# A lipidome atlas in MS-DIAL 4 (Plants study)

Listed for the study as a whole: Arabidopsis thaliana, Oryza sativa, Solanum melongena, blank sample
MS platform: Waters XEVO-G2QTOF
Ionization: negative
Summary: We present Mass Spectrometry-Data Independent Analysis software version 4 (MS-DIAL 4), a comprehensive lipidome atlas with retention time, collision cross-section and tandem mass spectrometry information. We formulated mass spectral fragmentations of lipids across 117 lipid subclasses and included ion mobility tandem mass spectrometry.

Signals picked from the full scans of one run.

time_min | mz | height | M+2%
13.93 | 142.8823 | 2.6e2 | -
13.93 | 271.0064 | 2.5e2 | -
13.94 | 255.8215 | 4.2e2 | -
13.94 | 205.8416 | 2.7e2 | -
13.94 | 125.8705 | 3.8e2 | -
13.94 | 136.0507 | 2.9e2 | -
13.95 | 229.8758 | 3.7e2 | -
13.95 | 259.8209 | 2.5e2 | -
13.95 | 106.0401 | 5.2e2 | -
13.95 | 263.8895 | 3.0e2 | -
13.95 | 134.0364 | 2.4e2 | -
13.96 | 164.8363 | 2.4e2 | -
13.97 | 162.8426 | 2.6e2 | -
13.97 | 158.9740 | 4.1e2 | -
13.97 | 182.8373 | 2.7e2 | -
13.98 | 303.9336 | 2.6e2 | -
13.98 | 142.8785 | 3.6e2 | -
13.98 | 228.9544 | 2.8e2 | -
13.99 | 206.9716 | 8.1e2 | -
13.99 | 144.8810 | 4.4e2 | -
13.99 | 106.0364 | 2.8e2 | -
13.99 | 112.9977 | 2.6e2 | -
13.99 | 127.8708 | 2.5e2 | -
13.99 | 215.8686 | 2.5e2 | -
13.99 | 257.8185 | 5.0e2 | -
13.99 | 162.8382 | 3.7e2 | -
13.99 | 146.9639 | 3.1e2 | -
14.00 | 142.8820 | 2.6e2 | -
14.01 | 123.0573 | 3.3e2 | -
14.01 | 187.8587 | 4.5e2 | -
14.02 | 256.9504 | 7.0e2 | -
14.02 | 215.8688 | 4.1e2 | -
14.02 | 136.0489 | 2.9e2 | -
14.02 | 134.0376 | 2.5e2 | -
14.03 | 124.0544 | 3.4e2 | -
14.03 | 106.0375 | 2.6e2 | -
14.04 | 221.8378 | 6.6e2 | -
14.04 | 125.8746 | 3.2e2 | -
14.04 | 144.9243 | 2.9e2 | -
14.04 | 106.0415 | 2.8e2 | -
14.04 | 305.9317 | 2.5e2 | -
14.04 | 320.7185 | 4.2e2 | -
14.04 | 187.8626 | 4.1e2 | -
14.04 | 190.9242 | 3.2e2 | -
14.05 | 123.0556 | 3.9e2 | -
14.06 | 221.8425 | 6.8e2 | -
14.06 | 217.8697 | 4.0e2 | -
14.06 | 146.9376 | 5.4e2 | -
14.06 | 125.8699 | 3.6e2 | -
14.06 | 263.8894 | 2.7e2 | -
14.07 | 229.8732 | 2.5e2 | -
14.08 | 162.8370 | 7.8e2 | -
14.08 | 189.8561 | 3.8e2 | -
14.08 | 146.9651 | 3.0e2 | -
14.09 | 178.9769 | 6.9e2 | -
14.09 | 249.9770 | 3.7e2 | -
14.09 | 129.9299 | 3.1e2 | -
14.09 | 125.8738 | 2.6e2 | -
14.10 | 110.0373 | 3.4e2 | -
14.10 | 305.9349 | 2.4e2 | -
14.11 | 174.9552 | 3.2e2 | -
14.12 | 324.7099 | 2.6e2 | -
14.12 | 187.8609 | 4.5e2 | -
14.12 | 341.0468 | 3.9e2 | -
14.13 | 210.9494 | 4.8e2 | -
14.13 | 148.0513 | 2.7e2 | -
14.14 | 341.0501 | 5.2e2 | -
14.14 | 214.8816 | 2.9e2 | -
14.15 | 158.9750 | 5.1e2 | -
14.15 | 144.8805 | 3.0e2 | -
14.15 | 160.8418 | 3.5e2 | -
14.15 | 261.8931 | 3.5e2 | -
14.16 | 142.8803 | 3.4e2 | -
14.16 | 229.8772 | 2.6e2 | -
14.16 | 125.8737 | 3.6e2 | -
14.17 | 224.9005 | 3.3e2 | -
14.17 | 174.9545 | 2.9e2 | -
14.17 | 257.8175 | 3.9e2 | -
14.18 | 255.8230 | 4.1e2 | -
14.18 | 136.0513 | 3.9e2 | -
14.19 | 320.7148 | 4.1e2 | -
14.19 | 106.0395 | 3.3e2 | -
14.19 | 102.9316 | 3.1e2 | -
14.19 | 101.9356 | 2.6e2 | -
14.19 | 210.9482 | 6.9e2 | -
14.19 | 207.8370 | 2.9e2 | -
14.20 | 324.7146 | 3.3e2 | -
14.20 | 127.8697 | 2.8e2 | -
14.20 | 299.0010 | 2.6e2 | -
14.20 | 313.9662 | 2.8e2 | -
14.21 | 303.9391 | 4.6e2 | -
14.21 | 261.8890 | 4.1e2 | -
14.21 | 341.0442 | 3.9e2 | -
14.21 | 226.8953 | 2.4e2 | -
14.21 | 124.0510 | 2.9e2 | -
14.22 | 305.9392 | 3.4e2 | -
14.22 | 110.0357 | 2.5e2 | -
14.22 | 341.0517 | 4.0e2 | -
14.22 | 297.8669 | 3.5e2 | -
14.23 | 256.9520 | 4.6e2 | -
14.23 | 255.8206 | 5.4e2 | -
14.24 | 106.0424 | 2.8e2 | -
14.25 | 136.0492 | 3.9e2 | -
14.25 | 145.9271 | 2.9e2 | -
14.25 | 123.0550 | 2.5e2 | -
14.26 | 187.8566 | 4.4e2 | -
14.26 | 320.7179 | 4.8e2 | -
14.26 | 189.8558 | 3.8e2 | -
14.26 | 162.8418 | 2.8e2 | -
14.26 | 129.9360 | 2.5e2 | -
14.26 | 256.9573 | 5.4e2 | -
14.26 | 110.0388 | 3.4e2 | -
14.27 | 322.7099 | 3.3e2 | -
14.27 | 187.9420 | 2.9e2 | -
14.28 | 256.9530 | 6.0e2 | -
14.28 | 174.9555 | 3.1e2 | -
14.28 | 217.8630 | 2.5e2 | -
14.28 | 130.0398 | 3.2e2 | -
14.29 | 261.8933 | 4.2e2 | -
14.29 | 320.7132 | 4.7e2 | -
14.29 | 205.8398 | 3.8e2 | -
14.29 | 144.9185 | 2.9e2 | -
14.30 | 142.8814 | 3.5e2 | -
14.30 | 239.9017 | 2.9e2 | -
14.31 | 146.9371 | 3.9e2 | -
14.31 | 135.9007 | 2.6e2 | -
14.31 | 160.8403 | 4.9e2 | -
14.31 | 320.7182 | 3.7e2 | -
14.31 | 229.8755 | 2.5e2 | -
14.32 | 148.0560 | 3.6e2 | -
14.32 | 341.0470 | 4.3e2 | -
14.34 | 125.8690 | 3.5e2 | -
14.34 | 256.9552 | 5.4e2 | -
14.34 | 124.0492 | 3.5e2 | -
14.35 | 303.9372 | 5.1e2 | -
14.35 | 322.7122 | 3.3e2 | -
14.35 | 122.0335 | 2.8e2 | -
14.35 | 235.9213 | 2.7e2 | -
14.35 | 219.8435 | 7.0e2 | -
14.36 | 205.8376 | 3.3e2 | -
14.37 | 158.9778 | 3.8e2 | -
14.38 | 341.0506 | 4.7e2 | -
14.38 | 249.9787 | 3.5e2 | -
14.38 | 127.8708 | 3.5e2 | -
14.38 | 123.0556 | 4.7e2 | -
14.38 | 229.8718 | 3.1e2 | -
14.38 | 216.8780 | 2.4e2 | -
14.39 | 178.9768 | 7.2e2 | -
14.39 | 207.8354 | 3.4e2 | -
14.41 | 207.8380 | 3.9e2 | -
14.41 | 235.9270 | 2.4e2 | -
14.42 | 219.8445 | 8.1e2 | -
14.42 | 205.8408 | 3.5e2 | -
14.42 | 182.8367 | 3.3e2 | -
14.42 | 123.0553 | 3.3e2 | -
14.42 | 299.0055 | 2.4e2 | -
14.43 | 256.9534 | 6.3e2 | -
14.43 | 215.8702 | 3.1e2 | -
14.43 | 142.8806 | 2.8e2 | -
14.44 | 303.9405 | 3.5e2 | -
14.44 | 120.0552 | 3.2e2 | -
14.44 | 129.9351 | 2.9e2 | -
14.44 | 197.8097 | 2.7e2 | -
14.44 | 158.9744 | 5.2e2 | -
14.44 | 146.9336 | 3.8e2 | -
14.44 | 261.8934 | 3.4e2 | -
14.44 | 160.8404 | 3.0e2 | -
14.45 | 322.7157 | 4.6e2 | -
14.45 | 257.8255 | 3.3e2 | -
14.45 | 182.9226 | 3.9e2 | -
14.45 | 142.8840 | 2.5e2 | -
14.45 | 130.0408 | 2.8e2 | -
14.46 | 190.9286 | 3.0e2 | -
14.46 | 229.8724 | 2.7e2 | -
14.46 | 207.8333 | 2.6e2 | -
14.46 | 324.7125 | 3.2e2 | -
14.47 | 160.8456 | 2.8e2 | -
14.49 | 134.0341 | 3.0e2 | -
